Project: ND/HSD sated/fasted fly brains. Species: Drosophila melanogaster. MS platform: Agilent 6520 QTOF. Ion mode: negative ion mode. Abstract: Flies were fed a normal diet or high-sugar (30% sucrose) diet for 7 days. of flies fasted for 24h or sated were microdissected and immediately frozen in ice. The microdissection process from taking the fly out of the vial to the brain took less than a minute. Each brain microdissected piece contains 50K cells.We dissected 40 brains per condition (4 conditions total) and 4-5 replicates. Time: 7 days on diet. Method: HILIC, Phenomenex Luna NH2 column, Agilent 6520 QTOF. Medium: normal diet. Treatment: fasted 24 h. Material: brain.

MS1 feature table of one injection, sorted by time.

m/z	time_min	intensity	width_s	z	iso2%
450.030	19.54	1.1e3	6	-	-
372.859	19.54	1.0e3	6	-	-
210.998	19.54	9.8e2	7	-	-
98.953	19.54	8.1e2	23	-	-
715.098	19.54	6.6e2	4	-	-
390.866	19.56	1.3e3	8	-	-
638.145	19.56	7.6e2	4	-	-
354.050	19.56	6.8e2	4	-	-
294.888	19.57	1.4e3	20	-	-
445.030	19.57	1.1e3	9	-	-
481.989	19.57	1.1e3	7	-	-
350.852	19.57	1.0e3	4	-	-
274.893	19.57	8.0e2	7	-	-
459.050	19.59	1.9e3	9	-	-
512.082	19.59	1.2e3	8	-	-
383.158	19.61	1.3e3	13	-	-
214.935	19.61	1.1e3	10	-	-
196.928	19.61	1.0e3	7	-	-
143.010	19.61	6.4e2	11	-	-
353.026	19.64	1.2e3	10	-	-
336.892	19.67	1.4e3	8	-	-
202.977	19.67	1.2e3	13	-	-
365.161	19.69	1.5e3	10	-	-
202.974	19.69	1.1e3	10	-	-
300.950	19.69	9.1e2	12	-	-
365.165	19.71	1.1e3	8	-	-
214.939	19.74	1.0e3	9	-	-
283.266	19.76	6.5e2	35	-	-
373.136	19.77	7.6e2	11	-	-
96.970	19.79	1.3e3	22	-	-
334.876	19.81	1.8e3	25	-	-
198.920	19.81	1.6e3	23	-	-
291.028	19.81	9.9e2	23	-	-
118.951	19.81	7.5e2	15	-	-
494.788	19.82	7.4e2	5	-	-
175.947	19.84	1.6e3	35	-	-
355.126	19.86	1.1e3	13	-	-
276.892	19.86	9.7e2	10	-	-
278.918	19.86	8.5e2	17	-	-
968.007	19.86	6.7e2	12	-	-
196.929	19.87	1.2e3	30	-	-
276.896	19.87	1.0e3	16	-	-
450.834	19.89	1.4e3	17	-	-
278.922	19.89	1.0e3	28	-	-
306.074	19.89	8.9e2	4	-	-
316.873	19.89	8.6e2	10	-	-
260.914	19.91	9.3e2	22	-	-
358.883	19.91	9.3e2	26	-	-
376.848	19.91	9.2e2	10	-	-
436.820	19.91	8.8e2	18	-	-
156.941	19.92	1.9e3	27	-	-
340.883	19.92	6.6e2	16	-	-
256.897	19.94	1.6e3	34	-	-
235.913	19.94	1.2e3	21	-	-
554.808	19.94	1.0e3	11	1	47
316.878	19.94	8.2e2	16	-	-
452.825	19.94	7.2e2	11	-	-
546.822	19.94	6.9e2	12	-	-
512.790	19.96	9.2e2	11	-	-
348.906	19.96	9.0e2	7	-	-
478.826	19.96	8.1e2	12	-	-
536.802	19.96	7.6e2	6	-	-
295.880	19.96	6.8e2	12	-	-
78.960	19.97	1.9e3	29	-	-
432.824	19.97	1.8e3	14	-	-
350.851	19.97	1.5e3	33	-	-
486.854	19.97	1.5e3	11	-	-
416.866	19.97	1.5e3	9	-	-
337.895	19.97	1.3e3	16	-	-
477.831	19.97	7.5e2	10	-	-
253.923	19.97	7.3e2	7	-	-
520.841	19.97	7.1e2	6	-	-
354.854	19.99	1.4e3	18	-	-
468.844	19.99	1.3e3	15	1	-
376.844	19.99	8.4e2	15	-	-
335.900	19.99	8.2e2	11	-	-
339.885	19.99	8.1e2	12	-	-
171.138	19.99	7.8e2	20	-	-
257.919	20.02	7.5e2	8	-	-
150.938	20.04	7.3e2	9	-	-
202.973	20.06	9.7e2	12	-	-
967.997	20.06	7.8e2	34	-	-
187.000	20.09	1.9e3	13	-	-
296.878	20.09	6.7e2	25	-	-
175.950	20.11	7.9e2	26	-	-
354.042	20.12	1.3e3	9	-	-
354.046	20.14	1.2e3	11	-	-
691.976	20.16	1.1e3	85	-	-
604.069	20.16	7.5e2	7	-	-
138.940	20.16	6.8e2	12	-	-
314.889	20.19	1.0e3	15	-	-
468.841	20.19	7.3e2	15	-	-
236.910	20.21	8.5e2	15	-	-
374.857	20.24	9.5e2	35	-	-
392.863	20.26	7.0e2	37	-	-
186.993	20.31	1.1e3	10	-	-
293.893	20.31	1.0e3	11	-	-
173.109	20.31	7.6e2	21	-	-
176.045	20.32	1.1e3	27	-	-
212.909	20.32	9.6e2	21	-	-
671.084	20.32	7.5e2	12	-	-
305.569	20.34	1.6e3	6	-	-
248.972	20.34	1.6e3	14	-	-
428.837	20.34	1.6e3	10	-	-
150.940	20.34	1.1e3	11	-	-
98.953	20.34	1.0e3	10	-	-
283.265	20.34	6.4e2	18	-	-
116.929	20.36	1.9e3	10	-	-
370.869	20.36	1.7e3	14	-	-
157.123	20.36	1.3e3	43	-	-
114.927	20.36	1.2e3	41	-	-
212.912	20.36	1.0e3	9	-	-
192.905	20.37	2.0e3	35	-	-
195.906	20.37	1.8e3	9	-	-
176.895	20.37	1.7e3	12	-	-
196.913	20.37	1.5e3	15	-	-
416.960	20.37	9.5e2	19	-	-
137.025	20.37	8.9e2	10	-	-
311.903	20.37	8.5e2	6	-	-
59.015	20.37	8.3e2	8	-	-
236.914	20.37	8.1e2	5	-	-
168.964	20.37	6.6e2	31	-	-
176.930	20.39	1.5e3	37	-	-
430.833	20.39	1.3e3	41	-	-
983.996	20.39	9.6e2	37	-	-
254.958	20.39	9.5e2	16	-	-
272.089	20.39	8.8e2	24	-	-
329.027	20.39	7.5e2	7	-	-
494.937	20.39	7.4e2	38	-	-
490.799	20.39	6.9e2	21	-	-
321.053	20.39	6.6e2	9	-	-
506.811	20.39	6.6e2	7	-	-
429.837	20.39	6.4e2	9	-	-
150.937	20.41	1.6e3	24	-	-
353.856	20.41	8.3e2	12	-	-
458.829	20.41	6.9e2	12	-	-
214.920	20.42	1.2e3	12	-	-
134.972	20.42	1.0e3	26	-	-
143.107	20.42	9.1e2	29	-	-
256.894	20.42	6.6e2	10	-	-
254.912	20.44	1.0e3	17	-	-
314.887	20.44	1.0e3	10	-	-
260.915	20.44	9.8e2	12	-	-
408.880	20.44	8.0e2	33	-	-
334.868	20.44	7.3e2	18	-	-
171.138	20.44	7.2e2	18	-	-
260.919	20.46	8.5e2	15	-	-
198.954	20.46	7.7e2	26	-	-
1034.990	20.46	7.6e2	75	-	-
477.841	20.46	6.8e2	9	-	-
233.046	20.46	6.5e2	25	-	-
255.233	20.47	1.2e3	131	-	-
1030.012	20.47	1.2e3	111	-	-
138.939	20.47	1.1e3	37	-	-
137.936	20.47	9.4e2	32	-	-
152.932	20.47	8.6e2	15	-	-
235.916	20.49	1.0e3	22	-	-
141.017	20.49	9.7e2	15	-	-
371.866	20.51	6.9e2	13	-	-
233.041	20.54	6.5e2	8	-	-
440.027	20.56	1.7e3	12	-	-
518.001	20.56	1.5e3	9	-	-
291.081	20.56	1.4e3	6	-	-
337.036	20.56	8.9e2	12	-	-
173.109	20.56	7.9e2	32	-	-
385.035	20.56	7.1e2	7	-	-
384.033	20.57	1.2e3	12	-	-
739.032	20.57	1.1e3	11	-	-
400.003	20.57	1.0e3	8	-	-
385.031	20.57	9.2e2	12	-	-
338.049	20.57	9.1e2	7	-	-
675.088	20.57	7.9e2	11	-	-
595.982	20.59	1.0e3	12	-	-
94.981	20.59	7.2e2	28	-	-
390.867	20.62	1.5e3	55	-	-
314.892	20.62	9.1e2	17	-	-
441.871	20.62	8.0e2	65	-	-
455.834	20.62	6.9e2	12	-	-
236.913	20.62	6.8e2	6	-	-
580.817	20.62	6.4e2	18	-	-
173.077	20.64	1.0e3	63	-	-
358.879	20.64	8.2e2	34	-	-
364.888	20.64	7.8e2	11	-	-
412.824	20.66	1.8e3	31	-	-
416.869	20.66	1.1e3	53	-	-
254.955	20.66	7.6e2	7	-	-
612.784	20.66	6.7e2	17	-	-
208.935	20.67	1.8e3	37	-	-
176.978	20.67	7.7e2	8	-	-
293.894	20.69	1.4e3	7	-	-
259.920	20.69	1.4e3	26	-	-
494.941	20.69	7.8e2	20	-	-
442.866	20.69	7.4e2	18	-	-
432.830	20.71	9.0e2	22	-	-
260.919	20.71	8.2e2	28	-	-
371.868	20.72	7.9e2	42	-	-
983.999	20.74	7.7e2	36	-	-
413.824	20.74	6.8e2	7	-	-
194.904	20.77	1.3e3	5	-	-
458.830	20.79	8.0e2	31	-	-
579.814	20.79	7.3e2	17	-	-
270.879	20.84	1.8e3	6	-	-
380.904	20.84	1.0e3	46	-	-
165.136	20.86	1.2e3	46	-	-
291.087	20.86	8.7e2	7	-	-
350.857	20.86	7.9e2	26	-	-
255.236	20.86	7.9e2	9	-	-
416.959	20.86	7.8e2	49	-	-
579.819	20.86	6.4e2	6	-	-
272.879	20.87	1.4e3	7	-	-
968.002	20.87	8.6e2	38	-	-
362.056	20.87	7.6e2	13	-	-
275.093	20.89	7.6e2	10	-	-
416.874	20.91	6.9e2	11	-	-
364.888	20.92	6.5e2	8	-	-
121.130	20.96	1.3e3	41	-	-
354.857	20.97	8.3e2	9	-	-
432.824	20.97	7.4e2	9	-	-
612.791	20.97	7.3e2	10	-	-
332.891	20.99	6.7e2	5	-	-
329.034	20.99	6.4e2	6	-	-
384.995	21.01	1.5e3	9	-	-
658.949	21.01	1.5e3	12	1	-
598.982	21.01	1.5e3	8	-	-
369.020	21.02	1.8e3	8	-	-
374.851	21.02	7.6e2	13	-	-
676.964	21.02	6.4e2	12	-	-
369.023	21.04	1.9e3	7	-	-
214.914	21.04	1.3e3	19	-	-
562.956	21.04	1.2e3	10	-	-
407.002	21.04	1.2e3	8	-	-
401.991	21.04	9.6e2	15	-	-
370.023	21.04	8.0e2	10	-	-
477.837	21.04	6.8e2	25	-	-
338.053	21.04	6.4e2	17	-	-
150.938	21.06	9.2e2	17	-	-
176.982	21.07	9.2e2	27	-	-
208.069	21.09	7.9e2	71	-	-
519.849	21.11	9.5e2	49	-	-
439.872	21.11	8.7e2	6	-	-
580.809	21.12	7.6e2	13	-	-
967.995	21.12	7.2e2	11	-	-
186.977	21.14	9.2e2	8	-	-
553.810	21.14	6.8e2	8	-	-
458.829	21.16	8.9e2	30	-	-
314.889	21.16	8.2e2	9	-	-
442.867	21.16	6.6e2	17	-	-
358.878	21.17	9.8e2	5	-	-
212.913	21.17	7.4e2	15	-	-
295.884	21.17	7.1e2	21	-	-
288.909	21.19	1.6e3	35	-	-
176.933	21.19	1.0e3	24	-	-
260.922	21.19	9.3e2	11	-	-
141.018	21.19	7.8e2	13	-	-
413.871	21.19	7.3e2	16	-	-
235.917	21.21	6.9e2	17	-	-
968.006	21.22	8.0e2	12	-	-
270.931	21.22	7.5e2	8	-	-
272.880	21.24	1.4e3	32	-	-
430.835	21.24	1.3e3	37	-	-
253.017	21.24	6.8e2	11	-	-
455.834	21.26	8.6e2	30	-	-
372.864	21.27	1.2e3	8	-	-
533.812	21.27	8.6e2	60	-	-
374.856	21.27	7.6e2	29	-	-
285.047	21.27	6.5e2	27	-	-
612.782	21.29	6.4e2	24	-	-
354.855	21.31	1.0e3	70	-	-
408.871	21.31	7.4e2	8	-	-
233.045	21.31	6.5e2	8	-	-
364.888	21.32	7.3e2	21	-	-
339.895	21.32	6.9e2	22	-	-
432.828	21.36	6.8e2	15	-	-
612.791	21.37	8.9e2	21	-	-
255.236	21.37	6.9e2	9	-	-
594.776	21.39	1.2e3	69	-	-
295.882	21.41	8.5e2	10	-	-
415.872	21.41	8.4e2	22	-	-
254.956	21.41	8.4e2	42	-	-
473.845	21.42	1.8e3	78	-	-
380.910	21.42	7.6e2	5	-	-
288.913	21.44	1.2e3	11	-	-
214.915	21.47	1.1e3	17	-	-
371.871	21.47	8.4e2	16	-	-
208.070	21.47	6.8e2	8	-	-
535.809	21.49	1.6e3	66	-	-
520.847	21.49	9.4e2	39	-	-
580.815	21.49	9.2e2	29	-	-
596.812	21.49	7.1e2	12	-	-
176.045	21.51	1.0e3	66	-	-
432.832	21.51	7.9e2	8	-	-
662.156	21.51	6.7e2	8	-	-
254.906	21.56	1.2e3	42	-	-
742.067	21.57	1.1e3	11	1	-
586.926	21.57	8.8e2	16	-	-
176.933	21.59	1.2e3	24	-	-
152.048	21.59	1.0e3	6	-	-
253.018	21.59	7.4e2	23	-	-
161.021	21.61	7.7e2	8	-	-
89.043	21.61	7.0e2	14	-	-
371.974	21.62	1.5e3	19	-	-
983.998	21.62	8.9e2	20	-	-
234.992	21.62	8.4e2	7	-	-
379.163	21.62	7.4e2	11	-	-
90.020	21.64	8.0e2	10	-	-
111.009	21.66	1.3e3	14	-	-
416.101	21.66	8.1e2	16	-	-
71.033	21.66	6.6e2	10	-	-
455.970	21.67	1.9e3	18	-	-
534.944	21.67	1.8e3	21	1	-
179.030	21.67	1.7e3	13	-	-
450.948	21.67	1.6e3	19	1	-
508.948	21.67	1.5e3	15	-	-
205.034	21.67	1.1e3	13	-	-
293.998	21.69	8.4e2	14	-	-
129.018	21.69	8.0e2	13	-	-
612.922	21.69	6.4e2	25	-	-
198.952	21.72	1.0e3	21	-	-
374.851	21.72	7.4e2	10	-	-
186.977	21.74	1.2e3	13	-	-
655.789	21.74	6.5e2	35	-	-
254.909	21.76	8.4e2	9	-	-
314.893	21.76	7.4e2	7	-	-
186.981	21.81	9.5e2	9	-	-
596.811	21.81	7.2e2	17	-	-
212.914	21.84	8.7e2	20	-	-
321.221	21.84	8.3e2	41	-	-
270.931	21.84	7.3e2	11	-	-
184.985	21.87	1.8e3	15	-	-
288.913	21.87	1.2e3	10	-	-
150.941	21.87	7.6e2	9	-	-
435.086	21.91	6.4e2	5	-	-
196.907	21.92	9.4e2	9	-	-
499.845	21.92	8.2e2	13	-	-
622.824	21.92	6.9e2	26	-	-
275.880	21.94	7.6e2	16	-	-
379.986	21.96	1.1e3	6	-	-
490.800	21.96	1.1e3	78	-	-
285.046	21.96	8.5e2	19	-	-
217.000	21.96	7.5e2	13	-	-
276.880	21.96	6.5e2	11	-	-
535.807	21.97	1.7e3	30	-	-
390.867	21.97	1.2e3	8	-	-
306.074	21.97	1.1e3	12	-	-
364.888	21.97	1.0e3	18	-	-
983.996	21.97	1.0e3	28	-	-
554.814	21.97	7.4e2	14	-	-
330.905	21.99	1.5e3	37	-	-
252.922	21.99	1.4e3	15	-	-
458.832	21.99	1.1e3	20	-	-
343.994	21.99	8.5e2	18	-	-
233.044	21.99	7.2e2	12	-	-
260.918	22.01	1.1e3	15	-	-
272.882	22.01	1.1e3	42	-	-
196.903	22.01	1.0e3	14	-	-
416.872	22.01	9.3e2	47	-	-
364.974	22.01	7.2e2	10	-	-
152.933	22.01	7.2e2	23	-	-
595.791	22.01	7.2e2	9	-	-
501.839	22.01	7.1e2	33	-	-
248.972	22.01	6.4e2	13	-	-
374.854	22.02	1.0e3	50	-	-
186.974	22.04	1.3e3	15	-	-
176.932	22.04	1.2e3	14	-	-
155.061	22.04	9.9e2	190	-	-
208.070	22.04	6.9e2	28	-	-
313.898	22.04	6.6e2	25	-	-
416.268	22.04	6.6e2	21	-	-
214.914	22.06	1.5e3	61	-	-
138.938	22.06	1.3e3	24	-	-
150.938	22.07	1.2e3	38	-	-
236.914	22.07	8.4e2	8	-	-
537.807	22.07	7.1e2	29	-	-
137.937	22.09	1.1e3	48	-	-
98.952	22.09	1.1e3	32	-	-
682.789	22.09	7.3e2	27	-	-
216.917	22.09	6.9e2	8	-	-
479.887	22.11	2.0e3	14	1	23
260.919	22.11	9.2e2	24	-	-
419.920	22.11	6.9e2	14	-	-
149.968	22.12	1.9e3	11	-	-
78.960	22.12	1.6e3	13	-	-
287.911	22.12	9.0e2	41	-	-
760.767	22.12	6.9e2	40	-	-
497.895	22.14	9.0e2	12	-	-
324.932	22.19	1.2e3	13	-	-
371.867	22.24	1.1e3	18	-	-
186.978	22.24	1.1e3	22	-	-
254.960	22.24	8.0e2	8	-	-
682.795	22.27	1.0e3	8	-	-
657.791	22.27	9.2e2	41	-	-
596.814	22.27	8.6e2	11	-	-
353.858	22.29	1.1e3	94	-	-
176.933	22.32	1.3e3	19	-	-
173.077	22.32	1.1e3	13	-	-
176.046	22.32	7.3e2	20	-	-
413.865	22.34	1.0e3	11	-	-
306.076	22.34	9.4e2	76	-	-
595.787	22.34	7.3e2	17	-	-
517.851	22.36	1.8e3	43	-	-
